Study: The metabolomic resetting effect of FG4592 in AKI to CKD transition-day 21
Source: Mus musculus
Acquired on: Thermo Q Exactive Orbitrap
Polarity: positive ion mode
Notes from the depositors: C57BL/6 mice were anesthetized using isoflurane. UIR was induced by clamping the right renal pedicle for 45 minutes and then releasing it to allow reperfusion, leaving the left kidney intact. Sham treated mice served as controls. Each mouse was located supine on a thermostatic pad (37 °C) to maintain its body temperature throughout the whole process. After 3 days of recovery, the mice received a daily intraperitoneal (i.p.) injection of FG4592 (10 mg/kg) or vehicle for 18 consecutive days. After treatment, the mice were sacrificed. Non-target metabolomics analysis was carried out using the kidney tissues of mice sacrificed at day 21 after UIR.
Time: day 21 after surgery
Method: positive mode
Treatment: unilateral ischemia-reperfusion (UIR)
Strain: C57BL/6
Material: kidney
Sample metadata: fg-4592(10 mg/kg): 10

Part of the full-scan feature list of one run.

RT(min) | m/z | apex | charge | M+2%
9.49 | 171.1 | 2.2e6 | - | -
9.49 | 200.0 | 9.3e5 | - | -
9.49 | 220.1 | 8.0e5 | - | -
9.49 | 170.1 | 6.3e5 | - | -
9.49 | 173.1 | 5.6e5 | - | -
9.49 | 139.0 | 5.0e5 | - | -
9.49 | 98.1 | 3.1e5 | - | -
9.49 | 140.0 | 3.0e5 | - | -
9.49 | 237.2 | 2.8e5 | - | -
9.49 | 167.1 | 2.6e5 | - | -
9.49 | 133.1 | 2.3e5 | - | -
9.49 | 154.1 | 2.3e5 | - | -
9.52 | 238.1 | 9.6e5 | - | -
9.52 | 151.1 | 4.7e5 | - | -
9.55 | 128.1 | 7.7e5 | - | -
9.57 | 116.1 | 2.2e6 | - | -
9.57 | 199.2 | 8.6e5 | 1 | -
9.57 | 153.0 | 8.2e5 | - | -
9.57 | 224.1 | 6.7e5 | - | -
9.57 | 186.1 | 4.3e5 | - | -
9.57 | 187.1 | 3.1e5 | - | -
9.57 | 119.1 | 2.7e5 | - | -
9.57 | 169.1 | 2.6e5 | - | -
9.57 | 172.2 | 2.3e5 | - | -
9.60 | 132.1 | 3.3e6 | - | -
9.60 | 113.0 | 1.6e6 | - | -
9.60 | 123.1 | 1.1e6 | - | -
9.60 | 151.1 | 5.0e5 | - | -
9.60 | 90.5 | 3.8e5 | - | -
9.60 | 98.0 | 2.7e5 | - | -
9.60 | 227.2 | 2.1e5 | - | -
9.62 | 120.1 | 8.5e5 | - | -
9.62 | 111.1 | 8.0e5 | - | -
9.62 | 107.1 | 5.3e5 | - | -
9.62 | 146.1 | 3.7e5 | - | -
9.62 | 190.1 | 2.4e5 | - | -
9.62 | 100.1 | 2.3e5 | - | -
9.62 | 185.1 | 2.2e5 | - | -
9.65 | 113.0 | 1.9e6 | - | -
9.65 | 220.2 | 7.0e5 | - | -
9.65 | 128.1 | 3.6e5 | - | -
9.65 | 262.2 | 3.1e5 | - | -
9.67 | 132.1 | 1.9e6 | - | -
9.67 | 144.1 | 7.4e5 | - | -
9.67 | 103.1 | 5.9e5 | - | -
9.67 | 112.0 | 4.7e5 | - | -
9.67 | 187.1 | 3.3e5 | - | -
9.67 | 228.2 | 3.2e5 | - | -
9.69 | 129.1 | 5.8e5 | - | -
9.69 | 154.0 | 2.1e5 | - | -
9.72 | 197.1 | 3.7e5 | - | -
9.72 | 206.1 | 3.4e5 | - | -
9.72 | 237.2 | 2.3e5 | - | -
9.75 | 194.1 | 6.3e5 | - | -
9.75 | 151.1 | 5.2e5 | - | -
9.75 | 107.1 | 4.9e5 | 1 | -
9.77 | 190.0 | 2.8e6 | - | -
9.77 | 116.1 | 2.5e6 | 1 | -
9.77 | 171.1 | 2.4e6 | - | -
9.77 | 90.1 | 1.4e6 | - | -
9.77 | 144.1 | 1.0e6 | - | -
9.77 | 128.1 | 9.9e5 | - | -
9.77 | 126.1 | 6.6e5 | - | -
9.77 | 193.0 | 5.0e5 | - | -
9.77 | 146.1 | 4.2e5 | - | -
9.77 | 144.1 | 4.1e5 | - | -
9.77 | 146.1 | 3.0e5 | - | -
9.77 | 130.5 | 2.3e5 | - | -
9.80 | 132.1 | 3.7e6 | 1 | 4
9.80 | 219.2 | 5.8e5 | - | -
9.80 | 365.3 | 4.6e5 | - | -
9.80 | 141.1 | 4.0e5 | - | -
9.80 | 163.1 | 3.5e5 | - | -
9.80 | 147.1 | 2.5e5 | - | -
9.80 | 125.1 | 2.4e5 | - | -
9.82 | 270.2 | 2.0e6 | 1 | -
9.82 | 284.2 | 1.0e6 | - | -
9.82 | 179.1 | 7.5e5 | - | -
9.82 | 252.2 | 6.2e5 | - | -
9.82 | 232.2 | 4.4e5 | - | -
9.82 | 153.0 | 2.5e5 | - | -
9.82 | 200.1 | 2.4e5 | - | -
9.82 | 238.1 | 2.4e5 | - | -
9.85 | 179.1 | 9.6e5 | - | -
9.85 | 111.1 | 6.9e5 | - | -
9.85 | 112.0 | 4.9e5 | - | -
9.87 | 123.1 | 1.1e6 | - | -
9.87 | 107.1 | 5.6e5 | - | -
9.87 | 172.2 | 2.4e5 | - | -
9.87 | 755.1 | 2.2e5 | - | -
9.89 | 113.0 | 1.9e6 | - | -
9.89 | 146.1 | 7.7e5 | - | -
9.89 | 151.1 | 4.9e5 | 1 | -
9.89 | 119.1 | 2.8e5 | - | -
9.89 | 237.2 | 2.6e5 | - | -
9.89 | 100.1 | 2.5e5 | - | -
9.92 | 132.1 | 3.3e6 | 1 | 4
9.92 | 137.0 | 2.3e6 | - | -
9.92 | 374.3 | 7.8e5 | - | -
9.92 | 154.0 | 6.0e5 | - | -
